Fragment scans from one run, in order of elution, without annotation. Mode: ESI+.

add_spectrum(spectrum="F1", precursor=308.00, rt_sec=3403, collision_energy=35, mass=[175.12,202.11,208.17,209.24,244.07,245.11,265.94,280.03], y=[8,26,6,8,81,11,50,100])

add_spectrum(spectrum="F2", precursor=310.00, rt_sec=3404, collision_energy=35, mass=[177.13,201.97,204.03,208.13,209.12,244.07,245.18,246.08,247.07,267.98,281.98], y=[5,11,21,5,6,30,7,60,11,47,100])

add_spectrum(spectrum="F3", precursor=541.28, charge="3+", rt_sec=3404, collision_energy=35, mass=[456.22,491.35,497.87,509.50,510.22,525.34,526.10,626.45,680.22,736.29,736.94], y=[5,33,14,14,8,14,5,4,8,100,98])

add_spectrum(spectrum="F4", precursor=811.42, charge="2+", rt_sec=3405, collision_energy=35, mass=[666.23,679.81,680.46,722.75,727.93,736.90,788.48,793.52,1065.49,1066.51,1164.55,1165.53,1222.51], y=[8,11,45,10,8,100,19,7,5,6,7,15,6])

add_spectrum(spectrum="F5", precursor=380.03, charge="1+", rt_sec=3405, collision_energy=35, mass=[310.07,311.15,311.97], y=[5,22,100])

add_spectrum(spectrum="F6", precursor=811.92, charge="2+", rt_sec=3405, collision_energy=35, mass=[666.18,666.96,680.15,680.93,723.24,723.98,728.57,736.70,737.32,737.94,788.86,794.10,802.52,996.44,1065.36,1066.50,1067.46,1164.54,1165.48,1166.45,1222.55,1223.56], y=[10,18,26,59,19,5,8,40,100,32,23,13,5,6,4,6,8,7,13,23,6,8])

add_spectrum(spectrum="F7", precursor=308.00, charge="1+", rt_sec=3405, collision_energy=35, mass=[175.03,202.01,208.14,209.22,244.04,245.12,266.04,280.01], y=[8,26,7,9,83,12,48,100])

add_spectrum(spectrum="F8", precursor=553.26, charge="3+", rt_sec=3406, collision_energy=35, mass=[425.92,451.47,457.04,460.72,467.96,481.21,489.80,529.34,533.69,538.30,541.78,575.46,621.90,631.95,668.01,676.49,682.12,690.49,701.42,733.12,747.15,821.12], y=[15,15,14,18,12,22,17,14,26,21,42,37,31,65,15,34,23,100,26,25,13,14])

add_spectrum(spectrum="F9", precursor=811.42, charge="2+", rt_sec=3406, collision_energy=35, mass=[308.24,666.15,680.30,722.90,728.31,736.73,737.49,788.51,793.93,1065.33,1066.33,1164.46,1165.49,1166.53,1221.47,1222.56], y=[4,13,70,18,5,100,31,19,8,6,9,7,21,6,5,10])

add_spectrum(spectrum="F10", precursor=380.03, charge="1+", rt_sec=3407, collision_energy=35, mass=[311.90], y=[100])

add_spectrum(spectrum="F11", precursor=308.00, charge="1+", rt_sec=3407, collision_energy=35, mass=[175.10,202.04,208.14,209.15,244.06,245.06,266.03,280.02], y=[8,28,9,7,89,11,48,100])

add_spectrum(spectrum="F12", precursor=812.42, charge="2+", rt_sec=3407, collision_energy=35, mass=[666.13,666.76,667.44,680.22,680.84,681.44,722.99,723.88,728.68,737.04,737.92,789.26,789.96,794.65,1066.29,1067.39,1165.56,1166.48,1167.58,1222.82,1223.57,1224.61], y=[7,8,16,17,24,37,12,14,6,61,100,19,7,10,7,9,10,12,13,7,8,6])

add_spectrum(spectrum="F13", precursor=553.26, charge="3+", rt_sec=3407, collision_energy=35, mass=[425.80,451.39,456.99,468.17,508.01,529.40,532.34,533.36,541.63,575.45,621.74,622.43,623.34,631.74,632.42,676.54,681.82,690.46,701.57,732.72,733.55,747.16], y=[15,12,16,14,11,14,16,11,30,39,9,9,9,39,21,32,15,100,24,10,13,17])

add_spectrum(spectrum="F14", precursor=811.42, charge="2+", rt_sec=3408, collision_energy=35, mass=[665.81,666.45,680.17,680.90,722.75,728.06,736.74,737.44,788.50,793.60,995.43,1065.50,1066.43,1164.47,1165.47,1166.49,1222.51], y=[4,15,56,15,17,6,100,24,23,10,4,5,7,10,16,7,7])

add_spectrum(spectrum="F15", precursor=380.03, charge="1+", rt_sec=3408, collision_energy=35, mass=[310.13,311.22,312.01], y=[10,40,100])

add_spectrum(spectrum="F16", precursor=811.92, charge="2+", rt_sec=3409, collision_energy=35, mass=[666.30,667.04,680.18,680.92,722.83,723.55,728.53,736.74,737.48,788.96,793.65,794.43,802.51,1066.47,1067.44,1164.59,1165.56,1166.47,1167.63,1222.56,1223.49], y=[12,11,27,51,10,12,7,55,100,31,6,10,5,6,7,8,15,16,5,5,8])

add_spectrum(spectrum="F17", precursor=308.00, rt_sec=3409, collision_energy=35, mass=[175.06,202.04,208.04,209.17,238.01,244.06,245.04,265.91,279.99], y=[8,27,6,8,5,94,13,53,100])

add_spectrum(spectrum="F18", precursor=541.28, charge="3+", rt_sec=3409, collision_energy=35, mass=[491.42,497.70,509.75,525.52,680.37,736.57,737.51], y=[19,4,19,7,6,100,8])

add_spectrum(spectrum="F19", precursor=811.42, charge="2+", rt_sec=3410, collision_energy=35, mass=[666.23,680.15,680.88,722.84,727.95,736.89,788.45,793.65,1066.58,1164.51,1165.47,1166.53,1222.52], y=[12,42,16,13,5,100,18,7,5,7,15,6,6])

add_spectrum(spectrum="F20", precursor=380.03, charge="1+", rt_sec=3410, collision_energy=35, mass=[311.94], y=[100])

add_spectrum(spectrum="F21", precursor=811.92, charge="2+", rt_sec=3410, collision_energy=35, mass=[308.24,666.12,666.95,680.19,680.93,723.21,728.80,736.82,737.49,788.96,793.67,794.50,1066.43,1067.43,1164.57,1165.51,1166.51,1167.56,1222.58,1223.56], y=[5,7,14,25,47,12,6,51,100,27,6,12,5,5,5,10,17,4,6,6])

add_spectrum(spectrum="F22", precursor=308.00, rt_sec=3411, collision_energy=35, mass=[175.08,180.20,202.00,208.16,209.19,244.04,245.00,265.92,280.00], y=[8,5,27,7,10,92,15,52,100])

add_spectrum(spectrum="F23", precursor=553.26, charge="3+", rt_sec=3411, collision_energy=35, mass=[425.95,451.29,456.97,460.74,468.05,473.89,519.64,527.85,533.34,538.41,541.96,575.19,575.98,621.90,622.97,631.92,676.35,677.27,681.60,690.46,701.30,733.09], y=[17,14,26,14,16,14,15,12,11,12,22,14,13,14,13,45,18,11,14,100,14,21])

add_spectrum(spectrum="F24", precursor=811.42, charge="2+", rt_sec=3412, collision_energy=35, mass=[666.25,680.32,722.75,736.87,737.86,788.48,793.83,1066.54,1164.47,1165.47,1222.58], y=[12,52,12,100,4,19,11,7,7,15,7])

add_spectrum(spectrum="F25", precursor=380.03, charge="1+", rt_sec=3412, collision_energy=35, mass=[311.91], y=[100])

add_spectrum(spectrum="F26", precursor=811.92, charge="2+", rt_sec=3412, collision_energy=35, mass=[666.65,680.05,680.87,722.82,723.49,737.20,737.92,788.83,793.80,794.52,1066.59,1067.52,1165.53,1166.47,1167.62,1223.52], y=[17,18,41,6,8,100,20,17,8,9,6,4,9,17,5,5])

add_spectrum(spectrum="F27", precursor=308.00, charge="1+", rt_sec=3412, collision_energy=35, mass=[175.13,202.01,208.06,209.19,244.05,245.08,266.03,280.00], y=[9,29,7,9,83,12,47,100])

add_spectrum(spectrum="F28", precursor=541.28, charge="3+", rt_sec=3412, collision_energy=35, mass=[491.39,497.81,509.57,525.45,582.69,680.04,736.29,737.05], y=[16,5,13,13,6,10,100,74])

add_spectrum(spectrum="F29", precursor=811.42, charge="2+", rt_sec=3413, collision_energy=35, mass=[666.26,680.37,722.89,736.77,737.47,788.52,793.40,794.12,802.17,995.53,1065.61,1066.50,1164.48,1165.46,1166.52,1222.54], y=[15,65,20,100,34,22,7,5,4,5,5,7,9,18,5,6])

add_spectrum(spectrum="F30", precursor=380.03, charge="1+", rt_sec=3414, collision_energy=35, mass=[311.90], y=[100])

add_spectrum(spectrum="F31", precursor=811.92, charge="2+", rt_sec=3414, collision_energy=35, mass=[666.13,666.84,680.25,680.94,723.19,728.58,736.78,737.52,788.82,789.53,794.12,1066.42,1067.40,1164.52,1165.50,1166.56,1167.67,1222.58,1223.53], y=[8,10,33,46,17,5,53,100,24,8,10,6,7,8,16,20,4,6,10])

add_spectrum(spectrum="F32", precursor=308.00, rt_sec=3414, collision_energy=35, mass=[174.99,202.04,208.09,209.21,244.07,245.06,266.05,279.99], y=[9,32,9,11,97,13,51,100])

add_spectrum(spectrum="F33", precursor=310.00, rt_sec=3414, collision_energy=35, mass=[177.02,202.00,204.03,208.14,209.19,244.06,245.08,246.06,247.16,267.91,281.96], y=[5,8,17,6,6,28,8,54,7,48,100])

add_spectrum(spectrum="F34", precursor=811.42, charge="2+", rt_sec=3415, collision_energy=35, mass=[666.26,680.21,680.98,722.81,723.45,736.91,738.01,788.48,793.62,1066.50,1164.64,1165.52,1166.48,1222.55], y=[13,40,10,9,4,100,5,17,9,5,6,17,6,6])

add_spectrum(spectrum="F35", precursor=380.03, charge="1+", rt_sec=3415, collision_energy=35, mass=[311.92], y=[100])

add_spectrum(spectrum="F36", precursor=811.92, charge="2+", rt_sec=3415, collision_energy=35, mass=[666.27,667.11,680.12,680.95,722.75,723.53,728.28,736.69,737.44,788.96,794.14,996.48,1066.46,1067.51,1164.55,1165.48,1166.49,1223.54], y=[6,11,22,40,6,10,5,25,100,21,11,4,7,5,7,10,16,7])

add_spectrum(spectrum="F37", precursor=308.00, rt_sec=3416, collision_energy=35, mass=[175.09,180.07,202.09,208.06,209.18,244.08,245.11,266.02,279.97], y=[8,4,25,8,10,80,11,46,100])

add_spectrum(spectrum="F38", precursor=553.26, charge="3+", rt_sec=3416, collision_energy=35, mass=[425.77,451.35,457.01,460.64,466.36,481.07,529.29,533.62,538.28,541.78,575.43,621.84,622.96,631.39,632.00,676.48,681.59,690.47,691.23,701.48,733.16,747.02], y=[15,11,17,14,12,16,27,31,15,41,42,13,11,13,48,29,13,100,13,29,33,16])

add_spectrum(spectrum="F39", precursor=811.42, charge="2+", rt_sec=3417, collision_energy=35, mass=[666.22,667.02,680.24,680.98,722.82,723.45,727.70,736.72,737.42,788.50,793.62,1065.49,1066.50,1164.47,1165.52,1166.59,1222.51], y=[15,4,60,16,15,6,4,100,39,26,16,5,7,9,26,6,10])

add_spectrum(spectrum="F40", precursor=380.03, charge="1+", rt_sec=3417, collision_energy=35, mass=[311.86], y=[100])

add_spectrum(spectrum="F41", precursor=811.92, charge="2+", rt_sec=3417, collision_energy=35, mass=[666.80,680.17,680.94,722.76,723.47,736.75,737.47,788.93,793.82,794.47,1066.40,1067.50,1164.50,1165.60,1166.55,1222.50,1223.51], y=[19,25,52,7,14,48,100,28,6,8,5,6,5,13,15,5,8])

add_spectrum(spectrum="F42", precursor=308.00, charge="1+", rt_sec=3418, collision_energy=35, mass=[175.14,180.07,202.01,208.12,209.13,244.06,245.10,265.97,280.05], y=[6,5,25,8,9,86,12,45,100])

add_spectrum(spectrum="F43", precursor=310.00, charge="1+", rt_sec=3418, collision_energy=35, mass=[177.16,202.12,204.00,208.15,209.20,244.08,245.19,246.07,247.09,267.92,282.02], y=[7,10,21,5,5,30,6,64,8,56,100])

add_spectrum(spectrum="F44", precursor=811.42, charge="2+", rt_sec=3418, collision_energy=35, mass=[666.25,680.37,681.47,722.88,723.58,727.77,736.76,737.47,788.47,793.66,995.52,1066.45,1164.51,1165.51,1166.51,1222.64], y=[19,63,7,13,6,4,100,39,29,8,5,8,10,18,8,9])

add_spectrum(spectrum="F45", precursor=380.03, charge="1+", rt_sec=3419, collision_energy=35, mass=[311.14,311.98], y=[16,100])

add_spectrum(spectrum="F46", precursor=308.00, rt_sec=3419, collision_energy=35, mass=[175.05,202.03,208.19,209.19,244.07,245.19,266.04,280.07], y=[9,26,6,12,94,12,48,100])

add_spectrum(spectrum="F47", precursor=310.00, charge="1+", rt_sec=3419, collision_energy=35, mass=[177.08,202.04,204.02,208.15,209.20,244.06,245.26,246.08,247.13,267.46,268.08,281.95], y=[4,10,18,4,5,26,7,50,8,5,43,100])

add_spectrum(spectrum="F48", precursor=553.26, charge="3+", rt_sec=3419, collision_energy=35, mass=[425.83,457.11,460.68,467.94,481.11,489.89,532.19,533.55,538.57,541.82,575.42,583.36,621.73,622.41,631.99,676.39,677.46,681.63,690.49,701.34,702.14,733.09], y=[19,18,11,14,10,11,10,18,15,38,33,11,12,13,57,26,11,17,100,18,14,29])

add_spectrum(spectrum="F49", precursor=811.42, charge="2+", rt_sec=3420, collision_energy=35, mass=[666.21,666.91,680.20,680.97,722.82,736.92,737.92,788.34,789.07,793.67,1066.46,1164.58,1165.52,1222.52], y=[9,5,44,18,10,100,5,22,5,9,7,8,14,8])

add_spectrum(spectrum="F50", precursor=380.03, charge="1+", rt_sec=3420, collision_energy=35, mass=[311.93], y=[100])

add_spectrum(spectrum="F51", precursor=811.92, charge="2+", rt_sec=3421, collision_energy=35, mass=[533.89,666.20,666.80,679.90,680.65,681.38,722.75,723.37,728.64,736.80,737.47,738.36,788.92,794.16,802.61,995.51,1066.64,1164.56,1165.52,1166.59,1222.58,1223.49], y=[5,7,12,13,60,12,9,16,9,59,100,5,29,14,5,5,6,6,13,22,6,5])

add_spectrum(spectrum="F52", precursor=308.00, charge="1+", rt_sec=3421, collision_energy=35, mass=[175.13,202.01,208.16,209.11,244.05,245.06,265.95,280.02], y=[7,26,7,9,87,12,49,100])

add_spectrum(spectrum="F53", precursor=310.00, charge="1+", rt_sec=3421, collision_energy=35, mass=[177.13,201.98,204.08,208.11,209.20,244.09,245.17,246.09,247.17,267.94,281.99], y=[5,9,20,5,6,28,6,52,7,47,100])

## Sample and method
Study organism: Spinacia oleracea
Instrument: LTQ-FT (Thermo Fisher Scientific)
Sample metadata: tissue: leaf; organism: Spinacia oleracea; cultivar: Kurohaminstarland
Dataset: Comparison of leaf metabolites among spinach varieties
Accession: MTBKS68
